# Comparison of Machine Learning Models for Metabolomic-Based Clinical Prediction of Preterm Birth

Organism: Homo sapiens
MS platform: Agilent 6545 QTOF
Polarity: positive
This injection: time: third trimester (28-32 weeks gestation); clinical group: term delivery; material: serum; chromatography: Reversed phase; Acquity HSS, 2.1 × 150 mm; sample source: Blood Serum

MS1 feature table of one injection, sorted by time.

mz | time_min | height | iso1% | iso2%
407.203 | 7.56 | 3.1e3 | 18 | -
440.266 | 7.56 | 2.2e3 | 18 | -
725.464 | 7.56 | 8.6e2 | - | -
550.833 | 7.56 | 6.3e2 | 42 | -
503.827 | 7.56 | 4.9e2 | - | -
462.279 | 7.57 | 2.1e3 | 52 | -
418.253 | 7.57 | 2.0e3 | 42 | -
484.292 | 7.57 | 1.8e3 | 56 | -
396.240 | 7.57 | 1.8e3 | 42 | -
528.318 | 7.57 | 1.3e3 | 52 | -
572.846 | 7.57 | 4.6e2 | - | -
429.275 | 7.57 | 4.4e2 | - | -
90.008 | 7.57 | 9.5e2 | - | -
769.490 | 7.57 | 6.2e2 | - | -
594.357 | 7.57 | 6.2e2 | - | -
481.815 | 7.57 | 6.0e2 | 46 | -
374.226 | 7.58 | 9.2e2 | 41 | -
272.257 | 7.58 | 4.3e2 | - | -
259.093 | 7.58 | 1.1e3 | - | -
219.135 | 7.58 | 1.1e3 | - | -
550.331 | 7.58 | 1.0e3 | - | -
637.411 | 7.58 | 9.5e2 | - | -
459.801 | 7.58 | 5.9e2 | - | -
681.437 | 7.59 | 1.1e3 | - | -
440.768 | 7.59 | 1.0e3 | - | -
158.154 | 7.60 | 2.7e3 | - | -
572.344 | 7.60 | 9.9e2 | - | -
302.214 | 7.61 | 2.6e3 | 13 | -
239.162 | 7.61 | 1.7e3 | - | -
239.125 | 7.61 | 7.4e2 | - | -
491.281 | 7.61 | 5.2e2 | - | -
301.140 | 7.62 | 1.1e3 | - | -
270.279 | 7.62 | 5.2e2 | - | -
593.386 | 7.63 | 7.7e2 | 41 | -
221.151 | 7.63 | 5.3e2 | - | -
225.128 | 7.65 | 8.5e2 | - | -
500.378 | 7.65 | 5.3e2 | - | -
68.993 | 7.66 | 1.4e3 | - | -
249.109 | 7.67 | 4.4e2 | - | -
221.114 | 7.67 | 5.9e2 | - | -
447.256 | 7.67 | 5.0e2 | - | -
315.213 | 7.68 | 1.2e3 | - | -
211.169 | 7.68 | 5.2e2 | - | -
277.140 | 7.68 | 1.2e3 | - | -
549.357 | 7.69 | 6.9e2 | - | -
267.156 | 7.69 | 6.4e2 | - | -
355.208 | 7.69 | 3.2e3 | 19 | -
182.985 | 7.69 | 6.2e2 | - | -
203.104 | 7.70 | 1.5e3 | - | -
548.339 | 7.70 | 1.4e3 | - | -
206.117 | 7.70 | 6.3e2 | - | -
469.268 | 7.70 | 5.3e2 | - | -
133.575 | 7.70 | 4.9e2 | - | -
229.199 | 7.71 | 1.3e3 | - | -
181.122 | 7.71 | 1.0e3 | - | -
252.183 | 7.71 | 9.1e2 | - | -
519.296 | 7.71 | 6.0e2 | - | -
253.140 | 7.71 | 5.0e2 | - | -
343.295 | 7.71 | 4.9e2 | - | -
541.273 | 7.71 | 4.5e2 | - | -
279.156 | 7.72 | 1.4e3 | - | -
285.257 | 7.72 | 2.3e3 | 21 | -
477.365 | 7.72 | 6.1e2 | - | -
425.245 | 7.72 | 4.9e2 | - | -
95.086 | 7.73 | 4.4e2 | - | -
185.154 | 7.73 | 4.5e2 | - | -
259.093 | 7.74 | 3.2e3 | 16 | -
339.177 | 7.74 | 9.8e2 | - | -
237.146 | 7.74 | 9.1e2 | - | -
297.167 | 7.74 | 6.5e2 | - | -
154.088 | 7.74 | 4.9e2 | - | -
306.168 | 7.74 | 4.6e2 | - | -
184.591 | 7.74 | 4.4e2 | - | -
271.190 | 7.74 | 8.7e2 | - | -
289.201 | 7.74 | 7.8e2 | - | -
162.127 | 7.74 | 6.8e2 | - | -
329.193 | 7.75 | 5.3e2 | - | -
483.254 | 7.75 | 5.0e2 | - | -
213.128 | 7.76 | 7.4e2 | - | -
180.101 | 7.76 | 5.5e2 | - | -
88.509 | 7.76 | 7.3e2 | - | -
333.165 | 7.79 | 5.1e2 | - | -
255.167 | 7.79 | 6.7e2 | - | -
356.279 | 7.80 | 6.4e2 | - | -
172.169 | 7.82 | 1.4e3 | - | -
209.114 | 7.82 | 8.8e2 | - | -
405.187 | 7.83 | 7.7e2 | - | -
251.125 | 7.84 | 2.3e3 | 13 | -
242.284 | 7.84 | 1.7e3 | - | -
351.213 | 7.84 | 7.2e2 | - | -
391.208 | 7.84 | 8.5e2 | - | -
359.182 | 7.84 | 5.5e2 | - | -
255.192 | 7.84 | 5.0e2 | - | -
180.136 | 7.85 | 2.4e3 | - | -
344.278 | 7.85 | 8.8e2 | - | -
443.262 | 7.85 | 4.7e2 | - | -
579.363 | 7.85 | 1.4e3 | - | -
483.255 | 7.85 | 1.3e3 | 24 | -
214.253 | 7.85 | 1.3e3 | - | -
139.581 | 7.86 | 7.1e2 | - | -
293.135 | 7.86 | 4.8e2 | - | -
230.248 | 7.87 | 2.9e3 | 12 | -
411.198 | 7.87 | 1.8e3 | 26 | -
109.101 | 7.87 | 1.3e3 | - | -
247.167 | 7.87 | 6.0e2 | - | -
601.365 | 7.88 | 8.5e2 | 57 | -
138.057 | 7.88 | 7.5e2 | - | -
413.136 | 7.88 | 6.7e2 | - | -
155.107 | 7.88 | 6.2e2 | - | -
262.177 | 7.88 | 4.6e2 | - | -
337.161 | 7.89 | 1.4e3 | - | -
431.260 | 7.89 | 1.3e3 | 22 | -
623.390 | 7.89 | 7.4e2 | - | -
579.854 | 7.89 | 6.3e2 | - | -
557.840 | 7.89 | 6.8e2 | - | -
535.828 | 7.90 | 9.1e2 | - | -
340.283 | 7.90 | 4.7e2 | - | -
207.136 | 7.90 | 9.0e2 | - | -
322.200 | 7.90 | 5.3e2 | - | -
535.338 | 7.91 | 1.9e3 | 25 | -
177.007 | 7.91 | 4.6e2 | - | -
491.313 | 7.92 | 2.7e3 | - | -
503.318 | 7.92 | 1.5e3 | 24 | -
359.239 | 7.92 | 9.9e2 | - | -
513.814 | 7.92 | 9.1e2 | - | -
491.802 | 7.92 | 9.1e2 | - | -
557.339 | 7.92 | 1.3e3 | 24 | -
583.253 | 7.92 | 7.2e2 | - | -
442.336 | 7.92 | 4.7e2 | - | -
295.151 | 7.93 | 1.7e3 | - | -
513.313 | 7.93 | 1.7e3 | 20 | -
239.162 | 7.93 | 1.7e3 | - | -
315.213 | 7.94 | 8.6e2 | - | -
158.519 | 7.94 | 1.6e3 | 21 | -
633.254 | 7.94 | 1.3e3 | 30 | -
150.015 | 7.94 | 1.1e3 | - | -
175.024 | 7.94 | 7.0e2 | - | -
459.068 | 7.94 | 6.2e2 | - | -
258.534 | 7.95 | 2.8e3 | 28 | -
219.047 | 7.95 | 2.1e3 | 12 | -
238.021 | 7.95 | 1.8e3 | 30 | -
302.999 | 7.95 | 1.5e3 | - | -
347.040 | 7.95 | 8.3e2 | - | -
236.073 | 7.95 | 5.4e2 | - | -
179.014 | 7.95 | 1.3e3 | 37 | -
171.027 | 7.95 | 8.3e2 | - | -
162.038 | 7.95 | 7.8e2 | - | -
266.520 | 7.95 | 5.9e2 | - | -
180.012 | 7.95 | 5.7e2 | - | -
492.318 | 7.95 | 5.3e2 | - | -
510.835 | 7.95 | 4.7e2 | - | -
469.788 | 7.96 | 8.9e2 | - | -
321.166 | 7.96 | 5.1e2 | - | -
138.006 | 7.96 | 4.9e2 | - | -
198.973 | 7.97 | 6.8e2 | - | -
224.073 | 7.97 | 1.0e3 | - | -
488.823 | 7.97 | 5.9e2 | - | -
444.796 | 7.97 | 4.6e2 | - | -
469.287 | 7.98 | 1.9e3 | - | -
367.210 | 7.98 | 1.4e3 | - | -
212.088 | 7.98 | 8.1e2 | - | -
447.775 | 7.98 | 7.8e2 | - | -
402.247 | 7.98 | 4.8e2 | - | -
225.195 | 7.98 | 4.6e2 | - | -
423.178 | 7.98 | 4.5e2 | - | -
385.221 | 7.99 | 2.0e3 | 23 | -
281.172 | 7.99 | 5.9e2 | - | -
172.169 | 8.00 | 2.5e3 | 12 | -
425.260 | 8.00 | 1.4e3 | 44 | -
379.208 | 8.00 | 5.0e2 | - | -
335.182 | 8.00 | 4.5e2 | - | -
294.203 | 8.01 | 7.7e2 | - | -
223.167 | 8.01 | 4.6e2 | - | -
277.141 | 8.03 | 1.5e3 | - | -
70.012 | 8.03 | 1.8e3 | - | -
98.096 | 8.03 | 7.9e2 | - | -
269.222 | 8.03 | 4.7e2 | - | -
273.145 | 8.03 | 4.6e2 | - | -
249.146 | 8.04 | 2.5e3 | - | -
128.951 | 8.04 | 1.3e3 | - | -
385.137 | 8.04 | 1.3e3 | - | -
343.207 | 8.04 | 4.5e2 | - | -
387.135 | 8.05 | 4.5e2 | - | -
247.130 | 8.05 | 1.8e3 | - | -
223.130 | 8.06 | 2.4e3 | 17 | -
225.148 | 8.06 | 1.0e3 | - | -
381.234 | 8.06 | 6.0e2 | - | -
403.749 | 8.06 | 4.6e2 | - | -
305.208 | 8.06 | 4.5e2 | - | -
242.284 | 8.08 | 7.1e2 | - | -
261.109 | 8.09 | 4.6e2 | - | -
358.294 | 8.10 | 7.6e2 | - | -
695.453 | 8.10 | 4.5e2 | - | -
307.187 | 8.11 | 1.7e3 | 19 | -
353.193 | 8.11 | 5.3e2 | - | -
130.966 | 8.11 | 1.3e3 | - | -
212.088 | 8.11 | 7.9e2 | - | -
417.245 | 8.12 | 5.9e2 | - | -
61.508 | 8.12 | 4.9e2 | - | -
461.270 | 8.12 | 4.8e2 | - | -
425.214 | 8.13 | 3.0e3 | 18 | -
113.060 | 8.13 | 9.8e2 | - | -
221.094 | 8.13 | 5.6e2 | - | -
156.578 | 8.15 | 4.6e2 | - | -
305.172 | 8.16 | 8.2e2 | - | -
125.986 | 8.17 | 1.9e3 | - | -
652.399 | 8.17 | 5.1e2 | - | -
305.208 | 8.18 | 9.1e2 | - | -
299.182 | 8.19 | 3.2e3 | 17 | -
373.218 | 8.19 | 5.4e2 | - | -
273.145 | 8.19 | 4.4e2 | - | -
257.070 | 8.20 | 1.4e3 | - | -
414.299 | 8.20 | 1.3e3 | - | -
432.310 | 8.20 | 1.1e3 | 28 | -
472.302 | 8.20 | 3.0e3 | 23 | -
450.320 | 8.20 | 1.5e3 | 34 | -
630.385 | 8.20 | 6.6e2 | 69 | -
558.419 | 8.20 | 4.9e2 | - | -
297.167 | 8.21 | 1.2e3 | - | -
244.637 | 8.21 | 7.2e2 | - | -
302.305 | 8.21 | 2.2e3 | 15 | -
347.266 | 8.21 | 6.8e2 | - | -
223.167 | 8.21 | 6.1e2 | - | -
299.146 | 8.21 | 4.9e2 | - | -
606.382 | 8.22 | 1.2e3 | - | -
265.177 | 8.22 | 7.2e2 | - | -
142.976 | 8.22 | 6.6e2 | - | -
262.177 | 8.22 | 5.0e2 | - | -
219.135 | 8.22 | 1.5e3 | - | -
608.875 | 8.22 | 4.9e2 | - | -
607.397 | 8.23 | 5.7e2 | - | -
418.252 | 8.23 | 4.6e2 | - | -
370.294 | 8.24 | 6.1e2 | - | -
330.245 | 8.24 | 4.6e2 | - | -
586.360 | 8.24 | 9.3e2 | 63 | -
564.347 | 8.25 | 1.2e3 | 27 | -
264.097 | 8.25 | 4.8e2 | - | -
253.140 | 8.25 | 4.6e2 | - | -
405.188 | 8.25 | 1.8e3 | 25 | -
176.143 | 8.25 | 1.6e3 | - | -
608.374 | 8.25 | 8.6e2 | - | -
387.179 | 8.26 | 1.1e3 | - | -
404.206 | 8.26 | 6.4e2 | - | -
425.135 | 8.26 | 9.5e2 | - | -
258.279 | 8.26 | 4.4e2 | - | -
239.125 | 8.27 | 1.5e3 | - | -
564.849 | 8.27 | 6.9e2 | 46 | -
343.208 | 8.27 | 9.7e2 | - | -
396.240 | 8.27 | 6.7e2 | - | -
291.206 | 8.28 | 9.6e2 | - | -
204.091 | 8.29 | 6.8e2 | - | -
542.334 | 8.30 | 1.4e3 | 55 | -
285.205 | 8.30 | 1.3e3 | - | -
303.216 | 8.30 | 1.2e3 | - | -
269.208 | 8.30 | 6.7e2 | - | -
279.156 | 8.30 | 5.4e2 | - | -
347.180 | 8.30 | 5.3e2 | - | -
335.182 | 8.30 | 5.0e2 | - | -
191.599 | 8.31 | 6.9e2 | - | -
264.193 | 8.32 | 5.4e2 | - | -
253.177 | 8.32 | 1.6e3 | - | -
520.321 | 8.32 | 1.4e3 | 60 | -
223.130 | 8.33 | 6.4e2 | - | -
374.226 | 8.33 | 5.5e2 | - | -
280.189 | 8.34 | 1.1e3 | - | -
241.140 | 8.34 | 4.4e2 | - | -
275.161 | 8.35 | 1.9e3 | - | -
313.234 | 8.35 | 7.3e2 | - | -
412.320 | 8.35 | 5.7e2 | - | -
321.203 | 8.35 | 4.7e2 | - | -
498.308 | 8.36 | 1.4e3 | 59 | -
191.106 | 8.36 | 5.6e2 | - | -
279.192 | 8.36 | 1.8e3 | - | -
259.130 | 8.36 | 7.0e2 | - | -
637.411 | 8.37 | 1.3e3 | 32 | -
681.436 | 8.37 | 7.6e2 | - | -
235.130 | 8.37 | 6.2e2 | - | -
224.604 | 8.37 | 1.9e3 | 28 | -
233.591 | 8.37 | 6.6e2 | - | -
212.077 | 8.37 | 4.5e2 | - | -
221.117 | 8.38 | 1.1e3 | - | -
453.178 | 8.38 | 9.9e2 | - | -
255.157 | 8.38 | 9.6e2 | - | -
388.200 | 8.38 | 9.0e2 | 53 | -
476.185 | 8.38 | 8.4e2 | - | -
311.146 | 8.38 | 7.4e2 | - | -
175.112 | 8.38 | 7.1e2 | - | -
263.161 | 8.38 | 2.7e3 | 16 | -
414.287 | 8.38 | 1.6e3 | 21 | -
232.590 | 8.38 | 8.8e2 | - | -
333.166 | 8.38 | 6.4e2 | - | -
342.176 | 8.38 | 6.3e2 | - | -
459.196 | 8.38 | 5.8e2 | - | -
187.586 | 8.38 | 5.3e2 | - | -
208.065 | 8.38 | 5.2e2 | - | -
454.783 | 8.38 | 5.2e2 | - | -
225.148 | 8.38 | 4.5e2 | - | -
593.385 | 8.39 | 1.9e3 | - | -
178.581 | 8.39 | 1.9e3 | 21 | -
199.094 | 8.39 | 1.0e3 | 28 | -
208.099 | 8.39 | 1.0e3 | - | -
432.309 | 8.39 | 5.3e2 | - | -
449.167 | 8.39 | 4.7e2 | - | -
203.107 | 8.39 | 4.6e2 | - | -
262.144 | 8.40 | 2.4e3 | - | -
339.153 | 8.40 | 2.1e3 | 20 | -
476.294 | 8.40 | 1.3e3 | - | -
485.307 | 8.40 | 8.9e2 | - | -
161.096 | 8.40 | 6.9e2 | - | -
374.162 | 8.40 | 6.6e2 | - | -
315.134 | 8.40 | 6.1e2 | - | -
57.069 | 8.40 | 4.4e2 | - | -
472.302 | 8.40 | 2.0e3 | 26 | -
333.137 | 8.40 | 6.7e2 | - | -
291.156 | 8.40 | 6.1e2 | - | -
531.218 | 8.40 | 5.1e2 | - | -
379.142 | 8.40 | 4.9e2 | - | -
367.172 | 8.41 | 3.2e3 | 18 | -
450.320 | 8.41 | 2.2e3 | 28 | -
269.147 | 8.41 | 1.4e3 | - | -
550.362 | 8.41 | 5.9e2 | - | -
183.175 | 8.41 | 5.1e2 | - | -
233.153 | 8.41 | 1.3e3 | - | -
347.182 | 8.41 | 9.5e2 | - | -
159.525 | 8.41 | 4.4e2 | - | -
467.166 | 8.42 | 1.6e3 | 26 | -
151.538 | 8.42 | 2.9e3 | 16 | -
269.172 | 8.42 | 2.3e3 | - | -
307.048 | 8.42 | 9.9e2 | - | -
172.052 | 8.42 | 7.9e2 | - | -
281.172 | 8.42 | 5.6e2 | - | -
454.282 | 8.43 | 1.0e3 | - | -
476.796 | 8.43 | 5.8e2 | - | -
594.388 | 8.43 | 4.9e2 | - | -
379.208 | 8.43 | 6.8e2 | - | -
544.404 | 8.43 | 4.4e2 | - | -
251.127 | 8.44 | 8.7e2 | - | -
209.117 | 8.44 | 5.9e2 | - | -
549.359 | 8.45 | 2.4e3 | - | -
255.099 | 8.45 | 7.9e2 | - | -
500.378 | 8.46 | 4.9e2 | - | -
437.192 | 8.47 | 6.9e2 | - | -
439.229 | 8.47 | 2.7e3 | 22 | -
445.198 | 8.47 | 5.6e2 | - | -
276.193 | 8.48 | 1.1e3 | - | -
219.174 | 8.49 | 1.2e3 | - | -
561.359 | 8.51 | 1.2e3 | 32 | -
489.302 | 8.51 | 1.1e3 | 37 | -
432.268 | 8.51 | 7.2e2 | - | -
387.235 | 8.51 | 5.2e2 | - | -
363.177 | 8.52 | 1.7e3 | 20 | -
105.934 | 8.52 | 5.3e2 | - | -
339.177 | 8.52 | 2.0e3 | - | -
456.352 | 8.53 | 6.0e2 | - | -
231.136 | 8.54 | 2.3e3 | 21 | -
121.088 | 8.54 | 1.6e3 | - | -
410.256 | 8.54 | 4.8e2 | - | -
122.096 | 8.55 | 1.8e3 | - | -
101.949 | 8.55 | 7.1e2 | - | -
659.407 | 8.55 | 4.7e2 | - | -
335.218 | 8.56 | 6.5e2 | - | -
491.299 | 8.56 | 5.1e2 | - | -
305.208 | 8.56 | 3.2e3 | - | -
462.310 | 8.56 | 8.6e2 | - | -
305.172 | 8.56 | 4.5e2 | - | -
269.208 | 8.57 | 2.1e3 | 18 | -
186.186 | 8.58 | 1.1e3 | - | -
412.324 | 8.58 | 4.5e2 | - | -
437.192 | 8.59 | 2.9e3 | 22 | -
321.167 | 8.59 | 5.8e2 | - | -
249.146 | 8.59 | 4.9e2 | - | -
615.381 | 8.60 | 8.0e2 | - | -
61.508 | 8.60 | 4.7e2 | - | -
347.182 | 8.61 | 5.0e2 | - | -
419.240 | 8.61 | 4.7e2 | - | -
195.583 | 8.61 | 4.7e2 | - | -
447.273 | 8.62 | 9.7e2 | - | -
593.870 | 8.63 | 5.3e2 | - | -
615.882 | 8.63 | 4.6e2 | - | -
223.130 | 8.64 | 9.3e2 | - | -
96.960 | 8.64 | 5.6e2 | - | -
447.776 | 8.64 | 4.3e2 | - | -
98.984 | 8.64 | 6.5e2 | - | -
329.004 | 8.64 | 5.2e2 | - | -
348.989 | 8.65 | 1.8e3 | - | -
350.987 | 8.65 | 1.6e3 | - | -
469.287 | 8.65 | 6.4e2 | - | -
306.209 | 8.65 | 6.0e2 | - | -
519.313 | 8.65 | 4.5e2 | - | -
261.145 | 8.66 | 7.4e2 | - | -
317.136 | 8.66 | 4.9e2 | - | -
417.224 | 8.66 | 4.4e2 | - | -
289.177 | 8.66 | 1.0e3 | - | -
373.255 | 8.66 | 1.0e3 | - | -
327.007 | 8.66 | 6.0e2 | - | -
339.213 | 8.66 | 5.4e2 | - | -
405.260 | 8.66 | 5.1e2 | - | -
352.983 | 8.66 | 5.0e2 | - | -
212.200 | 8.67 | 5.2e2 | - | -
255.194 | 8.68 | 6.1e2 | - | -
